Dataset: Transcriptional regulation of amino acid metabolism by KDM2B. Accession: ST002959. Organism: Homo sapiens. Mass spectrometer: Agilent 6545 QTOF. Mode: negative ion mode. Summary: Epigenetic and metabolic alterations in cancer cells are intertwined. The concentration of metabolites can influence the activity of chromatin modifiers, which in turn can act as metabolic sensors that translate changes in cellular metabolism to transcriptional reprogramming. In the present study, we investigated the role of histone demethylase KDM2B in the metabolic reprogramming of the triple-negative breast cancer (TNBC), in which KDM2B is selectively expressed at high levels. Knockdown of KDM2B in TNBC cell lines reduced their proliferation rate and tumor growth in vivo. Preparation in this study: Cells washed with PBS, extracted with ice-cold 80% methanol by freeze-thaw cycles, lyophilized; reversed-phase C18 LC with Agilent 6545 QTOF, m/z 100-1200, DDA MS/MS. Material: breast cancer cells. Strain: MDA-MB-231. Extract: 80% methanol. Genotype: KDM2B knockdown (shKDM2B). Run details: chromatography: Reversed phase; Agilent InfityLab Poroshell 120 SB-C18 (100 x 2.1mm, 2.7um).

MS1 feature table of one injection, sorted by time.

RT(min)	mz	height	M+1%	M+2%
17.14	288.034	5.2e4	-	-
17.15	180.988	5.4e4	-	-
17.17	146.011	5.1e4	-	-
17.17	223.848	3.6e4	-	-
17.17	445.031	3.5e4	-	-
17.20	188.932	4.8e4	-	-
17.20	417.001	3.7e4	-	-
17.21	443.350	1.7e5	28	-
17.21	283.228	5.3e4	-	-
17.21	497.025	4.0e4	-	-
17.22	257.212	2.0e5	18	-
17.23	285.244	4.5e4	-	-
17.24	206.049	8.2e4	-	-
17.25	452.279	4.2e4	-	-
17.26	313.164	1.3e5	-	-
17.27	273.127	5.6e4	-	-
17.27	451.003	4.3e4	-	-
17.30	297.243	2.3e5	23	-
17.31	379.157	7.1e4	26	-
17.31	363.028	3.4e4	-	-
17.32	540.332	3.4e5	27	8
17.32	397.227	1.9e5	21	-
17.33	397.011	3.4e4	-	-
17.35	144.991	9.5e4	-	-
17.36	300.262	3.9e4	-	-
17.37	339.215	7.7e4	28	-
17.37	164.835	7.0e4	-	-
17.37	161.023	5.5e4	-	-
17.37	383.317	4.5e4	-	-
17.37	288.077	4.5e4	-	-
17.38	327.254	8.1e4	27	-
17.38	317.234	4.1e4	-	-
17.38	449.024	3.9e4	-	-
17.38	619.289	3.8e4	-	-
17.40	174.955	2.8e5	-	-
17.41	175.020	2.5e5	-	-
17.43	145.028	9.4e4	-	-
17.45	421.227	9.3e4	-	-
17.45	343.249	3.6e4	-	-
17.46	297.243	3.5e5	20	-
